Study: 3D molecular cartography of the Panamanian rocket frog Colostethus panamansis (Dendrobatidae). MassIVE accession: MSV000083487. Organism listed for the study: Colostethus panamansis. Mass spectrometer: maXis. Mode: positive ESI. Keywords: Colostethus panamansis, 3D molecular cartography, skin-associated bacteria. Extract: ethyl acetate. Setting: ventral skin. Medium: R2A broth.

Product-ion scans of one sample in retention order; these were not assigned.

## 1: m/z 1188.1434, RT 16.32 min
(152.0563 452); (153.0402 44); (210.0671 55); (364.0639 999); (365.0690 206); (386.0437 99); (386.0764 45); (663.1989 49); (727.1107 626); (727.2748 45); (728.1204 133); (729.1319 52); (813.1575 44); (1036.6096 47); (1064.5488 56); (1090.1707 57); (1091.1989 56); (1159.0637 46)

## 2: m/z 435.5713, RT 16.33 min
(129.1035 104); (148.0764 93); (152.0573 146); (178.0720 736); (215.0550 104); (224.0766 999); (225.0850 177); (225.1190 88); (255.1381 105); (285.1507 104); (287.9826 244); (332.1494 113); (341.1770 121); (349.9692 97); (377.3309 87); (388.1745 136); (420.0143 113); (430.2543 150)

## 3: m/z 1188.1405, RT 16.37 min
(152.0574 369); (153.0519 81); (277.0716 58); (326.0627 62); (331.0868 59); (364.0632 999); (365.0689 129); (366.0567 59); (475.9807 59); (526.1063 57); (653.1436 59); (669.1401 57); (727.1330 542); (728.1075 132); (766.0820 72); (802.5231 68); (879.6770 59); (1124.5518 61)

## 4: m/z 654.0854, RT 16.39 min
(112.0492 113); (129.0982 109); (136.0613 411); (151.9611 96); (152.0556 999); (152.0878 84); (176.9940 112); (179.1183 92); (306.0496 91); (364.0704 80); (386.0512 133); (397.0822 81); (511.9124 90); (545.2519 90); (558.0121 98); (574.4749 84); (622.0243 128); (638.0815 80)

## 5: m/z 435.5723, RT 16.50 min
(97.0316 126); (129.1025 157); (152.0556 160); (178.0729 517); (190.0994 108); (198.1124 73); (199.0878 76); (224.0785 999); (225.0811 216); (240.0741 77); (273.1461 112); (354.1543 85); (373.1651 88); (398.1961 79); (413.0049 98); (422.8334 77); (427.0064 90); (433.9877 87)

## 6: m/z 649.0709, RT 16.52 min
(97.0280 999); (113.0353 139); (141.1068 83); (152.0591 145); (209.0557 76); (213.0155 299); (227.0692 145); (306.0369 73); (325.0440 387); (348.0704 70); (396.9226 90); (439.1858 80); (443.1134 84); (457.7108 86); (523.2760 75); (534.2429 76); (540.0316 74); (577.3167 84)

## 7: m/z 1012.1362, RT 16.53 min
(152.0574 612); (153.0334 35); (194.0686 33); (203.9157 42); (204.0942 46); (347.0262 69); (360.1590 41); (364.0667 999); (364.6914 40); (365.0696 142); (369.0157 35); (386.0335 65); (541.0211 55); (556.6299 40); (626.2862 38); (644.1038 33); (687.0299 75); (759.9355 35)

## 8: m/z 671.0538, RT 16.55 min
(95.0226 25); (112.0482 62); (119.0102 28); (120.9662 48); (136.0597 65); (152.0566 523); (153.0569 47); (213.0199 25); (234.9995 47); (347.0250 999); (348.0237 131); (365.0256 30); (420.0658 30); (436.1972 28); (482.7469 27); (532.5374 27); (541.1808 33); (623.0354 45)

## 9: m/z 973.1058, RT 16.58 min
(97.0291 340); (98.0325 35); (112.0429 36); (213.0145 366); (227.0586 81); (305.9777 43); (325.0410 999); (326.0429 105); (344.1331 43); (347.0242 148); (364.0665 52); (446.6845 59); (540.0376 39); (632.0191 38); (649.0641 81); (653.1101 37); (700.0250 47); (708.8681 40)

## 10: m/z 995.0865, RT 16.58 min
(112.0545 31); (120.9671 33); (136.0596 38); (152.0542 112); (153.0598 51); (227.0655 27); (325.0385 51); (339.6545 30); (347.0255 999); (348.0284 122); (349.0318 26); (368.9867 34); (386.0476 40); (519.0259 30); (558.0797 33); (669.0987 34); (670.1053 82); (671.0548 112)

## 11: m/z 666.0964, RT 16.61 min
(97.0286 433); (98.0319 71); (152.0553 259); (209.0667 48); (213.0136 272); (227.0677 145); (292.9835 49); (325.0454 362); (326.0440 52); (347.0228 113); (371.9738 54); (420.0770 71); (495.2169 61); (508.9127 47); (539.9981 78); (604.2410 51); (622.0284 999); (623.0359 117)

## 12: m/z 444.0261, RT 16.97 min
(97.0278 57); (152.0565 999); (153.0593 110); (161.0909 112); (177.0050 58); (183.0290 67); (191.0199 82); (198.1300 77); (215.1461 55); (257.1080 56); (268.1368 65); (274.9837 63); (305.0159 65); (331.0800 64); (380.9873 68); (381.1677 97); (409.9975 64); (425.1085 57)

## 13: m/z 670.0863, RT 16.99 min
(95.0301 60); (112.0488 153); (135.0304 102); (152.0550 999); (153.0576 59); (176.9927 78); (213.0163 90); (276.0062 73); (348.4258 61); (457.1868 69); (499.7144 62); (529.9072 81); (551.9550 74); (558.0147 74); (581.9279 54); (622.0256 784); (623.0334 117); (638.0504 69)

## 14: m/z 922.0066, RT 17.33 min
(169.0883 63); (367.9612 51); (529.0211 58); (591.0933 58); (597.9216 59); (670.0919 51); (701.7903 58); (768.1283 87); (922.0116 999)

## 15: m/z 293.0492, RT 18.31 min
(109.0283 312); (109.0923 52); (110.0289 80); (111.0424 175); (127.0377 380); (128.0379 64); (142.0871 58); (146.0250 69); (151.0012 141); (155.0326 439); (155.9848 74); (173.0435 95); (183.0282 999); (193.0184 54); (266.1312 56)

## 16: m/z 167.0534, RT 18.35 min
(103.0500 341); (109.0729 185); (115.0052 185); (133.0138 999); (135.0143 260); (148.0383 149); (151.0259 881); (151.9586 130); (152.0154 190); (152.0717 171); (153.0155 261); (167.0572 560)

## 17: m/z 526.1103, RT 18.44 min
(110.0325 46); (111.0051 58); (112.0760 50); (118.0643 48); (120.0850 71); (152.0546 999); (153.0573 115); (162.9768 57); (213.0139 372); (239.0714 51); (241.1260 48); (243.0648 59); (291.0246 64); (309.1818 49); (314.1062 114); (317.1189 46); (408.1275 54); (424.1782 47)

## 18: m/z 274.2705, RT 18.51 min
(100.0758 32); (102.0928 60); (106.0869 116); (107.0475 28); (107.0894 29); (109.0307 23); (127.0389 92); (128.0394 33); (155.0330 31); (177.0229 33); (184.0345 25); (209.0191 26); (230.2445 55); (247.0170 25); (254.2567 54); (256.2623 149); (257.2697 36); (274.2731 999)

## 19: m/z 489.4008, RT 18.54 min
(103.1180 77); (110.0622 108); (149.0988 75); (165.0902 75); (185.0653 72); (207.1484 78); (209.1127 75); (220.0616 70); (228.0322 65); (232.1357 82); (243.2275 75); (269.1111 83); (299.0573 66); (426.3358 159); (427.3296 92); (444.3537 999); (445.3538 406); (446.3483 139)

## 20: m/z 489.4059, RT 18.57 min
(98.9885 90); (100.0683 101); (103.1269 80); (153.0936 90); (189.0420 78); (195.0612 70); (197.0997 74); (222.0711 73); (233.1294 76); (299.1127 83); (312.0994 79); (316.1584 71); (331.0930 86); (428.2021 76); (444.3472 662); (445.3511 393); (446.3449 97); (489.4043 999)

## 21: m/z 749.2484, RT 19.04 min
(109.1000 93); (115.0776 106); (152.0619 167); (184.0770 82); (227.1292 109); (245.0930 77); (274.2676 81); (308.9808 71); (310.9390 78); (371.1139 68); (371.1533 73); (437.1952 83); (605.5530 112); (606.5431 78); (613.2502 78); (659.2672 226); (660.2709 125); (749.2570 999)

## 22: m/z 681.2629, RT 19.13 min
(96.0421 34); (108.0913 29); (109.1016 35); (261.1368 29); (287.1253 32); (329.2227 29); (335.1996 34); (347.1771 31); (351.2177 39); (357.1744 32); (363.1552 30); (435.0081 29); (495.2488 29); (545.2639 71); (591.2877 123); (635.2585 70); (677.4273 37); (681.2714 999)

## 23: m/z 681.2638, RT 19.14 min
(97.0269 36); (118.1138 44); (121.0992 42); (138.0398 45); (147.0838 36); (247.1165 38); (260.1667 48); (353.2120 36); (419.1852 38); (544.2526 42); (545.2653 91); (551.3269 45); (591.2796 175); (592.2689 44); (593.2795 54); (635.2650 65); (636.2824 36); (681.2733 999)

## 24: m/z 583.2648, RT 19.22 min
(111.1182 93); (125.1220 85); (143.0775 93); (148.0581 77); (149.0297 77); (164.1151 85); (177.0964 73); (179.0045 76); (282.1198 87); (311.3024 97); (335.1570 74); (367.1184 82); (423.1912 75); (537.2842 86); (539.2531 87); (558.0132 325); (581.3704 83); (583.2677 999)

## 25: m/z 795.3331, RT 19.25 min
(112.0503 59); (114.0681 67); (164.9193 66); (197.0772 59); (233.0834 57); (261.1325 62); (263.1563 63); (351.0740 69); (384.2539 57); (390.2906 67); (453.1440 74); (483.1441 64); (484.0483 61); (705.3633 130); (706.3643 114); (708.2735 76); (749.3379 107); (795.3384 999)

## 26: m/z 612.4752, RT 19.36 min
(111.1191 83); (114.0541 72); (132.0651 250); (174.9756 81); (191.0312 69); (198.0439 81); (209.1873 162); (226.2104 113); (297.1002 77); (322.2372 999); (323.2325 147); (337.0752 70); (340.2469 906); (341.2552 96); (358.2637 339); (566.2892 95); (609.4476 96); (610.3218 73)

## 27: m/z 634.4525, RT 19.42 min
(132.0696 57); (133.0936 66); (171.1381 66); (183.0670 71); (213.0148 53); (229.1279 57); (247.1345 54); (253.1454 52); (320.2227 55); (321.2578 53); (336.1364 55); (337.1771 107); (343.0172 60); (361.2348 77); (380.2351 102); (495.4414 57); (619.3167 57); (634.4598 999)

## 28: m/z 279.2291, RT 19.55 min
(95.0526 67); (147.0404 46); (147.0577 59); (147.1184 47); (149.0228 999); (150.0292 111); (151.0535 84); (167.0333 49); (181.1596 56); (189.0835 44); (196.0591 174); (197.0564 73); (204.0365 70); (204.1150 46); (205.1063 51); (207.1181 55); (217.1063 53); (223.2065 46)

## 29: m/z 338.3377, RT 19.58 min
(97.1024 904); (102.0925 759); (109.0982 671); (111.1187 999); (135.1180 962); (175.1529 795); (179.0626 853); (206.0852 671); (258.2230 795); (265.0261 766); (292.1561 795); (294.0936 715); (294.1522 955); (303.3185 875); (304.3057 882); (321.3243 759); (336.3600 955); (338.3365 940)

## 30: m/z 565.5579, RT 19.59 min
(111.0760 86); (112.0566 94); (118.0895 149); (189.1252 76); (202.1078 76); (211.1380 154); (225.1151 73); (282.2780 999); (283.2816 302); (289.0883 83); (299.3084 255); (309.3293 180); (310.3130 762); (311.3108 160); (327.3343 159); (338.3385 76); (477.2052 103); (521.2938 97)

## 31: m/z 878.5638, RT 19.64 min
(103.0168 77); (132.0646 86); (163.1404 87); (175.1335 80); (181.1959 79); (188.0924 96); (191.1109 78); (220.0325 128); (326.0681 128); (331.1848 82); (473.3479 81); (575.5026 999); (576.5084 386); (577.5124 321); (578.5275 92); (794.5414 123); (795.5436 142); (878.5511 195)

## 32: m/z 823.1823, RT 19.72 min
(103.0743 158); (123.0499 72); (124.0860 65); (147.0962 153); (197.0604 67); (220.0371 64); (240.2403 66); (335.1649 77); (346.1267 61); (406.3009 64); (429.1597 67); (505.1238 63); (523.4676 118); (550.4885 104); (554.0051 999); (555.0078 87); (556.0302 78); (821.5237 71)

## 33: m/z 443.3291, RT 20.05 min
(122.9854 66); (132.9899 64); (133.0976 106); (152.1075 58); (161.0152 65); (203.0562 64); (213.0502 79); (214.9827 66); (237.1109 86); (251.0319 66); (273.2193 64); (284.1075 74); (317.1150 58); (379.2227 73); (395.2601 64); (441.2700 122); (441.3157 69); (443.3335 999)

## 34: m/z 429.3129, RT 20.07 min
(115.0846 36); (124.0424 43); (132.9816 53); (153.0903 42); (163.1334 39); (169.1130 32); (185.1171 35); (196.1077 55); (217.1973 40); (221.2254 33); (238.1568 37); (244.8822 33); (271.1922 34); (298.1597 47); (344.9762 38); (389.1689 33); (427.2981 89); (429.3186 999)

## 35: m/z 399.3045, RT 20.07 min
(112.0733 88); (121.0971 67); (180.1339 72); (185.8921 80); (199.0730 63); (217.1141 75); (246.9713 66); (254.0044 59); (273.0968 79); (291.1734 159); (301.0264 72); (310.2744 60); (336.2273 217); (343.1274 70); (352.2066 70); (383.2839 62); (397.2786 75); (399.3089 999)

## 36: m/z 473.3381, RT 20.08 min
(154.9696 42); (196.8606 48); (200.9549 37); (215.0206 42); (229.1844 40); (239.0284 39); (243.1663 41); (258.9967 38); (285.2353 36); (340.1606 39); (374.2216 40); (397.3063 36); (403.0960 39); (415.2114 35); (425.3235 37); (455.3105 43); (471.3209 413); (473.3437 999)

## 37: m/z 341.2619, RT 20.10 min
(125.0700 787); (147.0621 802); (156.9454 590); (159.0806 681); (168.0998 545); (194.1518 651); (198.1835 583); (203.0579 583); (204.0658 999); (204.9873 552); (228.0395 522); (230.0434 568); (236.9632 620); (237.1354 809); (270.1202 809); (273.0646 590); (311.1963 741); (323.1843 666)

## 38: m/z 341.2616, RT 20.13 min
(96.0797 112); (100.0204 79); (141.1186 62); (174.0480 90); (178.0921 78); (187.0762 61); (191.1535 89); (203.0457 89); (205.1015 60); (232.1133 66); (237.1115 68); (321.1295 55); (339.1921 140); (339.2471 66); (341.2639 999)

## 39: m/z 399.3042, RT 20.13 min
(96.9184 85); (132.9847 70); (157.1030 72); (161.0949 58); (166.0786 57); (180.0943 78); (211.0870 64); (269.1772 60); (291.1656 102); (293.0015 110); (296.2939 70); (313.1047 56); (319.1853 62); (336.2308 277); (337.2260 81); (343.2199 102); (397.2947 197); (399.3047 999)

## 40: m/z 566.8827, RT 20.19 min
(105.8660 34); (120.9906 31); (158.9624 567); (164.9989 40); (203.0254 32); (226.0162 40); (226.9500 999); (228.9539 35); (237.1089 34); (242.1021 32); (281.2925 53); (282.2793 141); (283.2852 34); (284.2933 38); (310.3091 71); (371.1583 58); (429.0675 33); (564.3171 32)

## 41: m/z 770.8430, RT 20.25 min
(158.9642 132); (216.9308 22); (226.9505 999); (227.9504 49); (294.9387 75); (362.9266 232); (430.9193 89)

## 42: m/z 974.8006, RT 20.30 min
(158.9617 82); (226.9514 999); (227.9580 49); (294.9463 100); (298.0278 26); (352.8970 28); (362.9245 787); (364.9403 31); (377.2455 36); (430.9135 800); (431.9180 78); (432.9152 37); (498.9005 243); (566.8873 263); (634.8740 158); (638.8489 29); (702.8569 87); (770.8680 37)

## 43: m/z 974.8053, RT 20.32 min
(158.9625 144); (226.9204 26); (226.9511 999); (294.9383 134); (298.0323 25); (352.8979 24); (362.9262 802); (363.9243 31); (430.9127 722); (431.9096 65); (498.9014 243); (566.8884 161); (567.8851 27); (634.8704 140); (637.2172 34); (692.8456 25); (702.8739 62); (770.8514 29)

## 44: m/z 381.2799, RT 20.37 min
(106.9500 90); (126.0893 165); (150.0975 85); (178.0889 98); (180.1044 156); (206.1167 92); (225.1589 193); (234.1091 556); (235.1471 107); (236.1184 94); (263.1378 86); (263.1761 137); (279.1742 230); (291.1703 806); (292.1743 209); (308.1975 86); (336.2292 999); (337.2392 174)

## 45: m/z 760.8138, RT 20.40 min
(132.9867 49); (158.9629 230); (200.9498 60); (216.9231 300); (218.9148 40); (226.9497 999); (227.9562 38); (282.9740 46); (286.9008 49); (294.9496 78); (352.8984 246); (354.8961 73); (362.9287 86); (405.1687 38); (420.8749 153); (422.8876 124); (430.9151 43); (488.8764 60)

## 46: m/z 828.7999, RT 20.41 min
(158.9609 110); (176.0645 62); (200.9527 92); (216.9219 263); (218.9223 77); (226.9514 999); (227.9604 63); (256.9937 45); (282.9750 81); (294.9361 69); (352.8936 231); (354.8922 63); (362.9258 157); (420.8853 204); (430.9438 56); (523.4697 45); (556.8669 70); (566.8923 46)

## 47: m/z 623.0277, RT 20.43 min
(158.9665 65); (216.9215 165); (226.9529 384); (287.9493 69); (331.9535 88); (393.9734 130); (413.9789 115); (415.9726 71); (455.9887 131); (475.9900 199); (477.9937 247); (478.9751 64); (540.0043 731); (541.0071 75); (558.0123 225); (620.4424 66); (621.4632 61); (623.0325 999)

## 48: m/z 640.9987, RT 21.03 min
(183.0641 350); (254.1270 347); (384.1711 461); (473.3662 347); (495.3977 464); (516.4212 481); (534.2564 446); (540.1304 458); (563.5195 428); (565.5599 344); (568.7299 401); (577.1667 365); (591.2774 452); (593.9574 359); (602.0101 999); (617.6682 404); (622.0176 485); (641.0066 497)
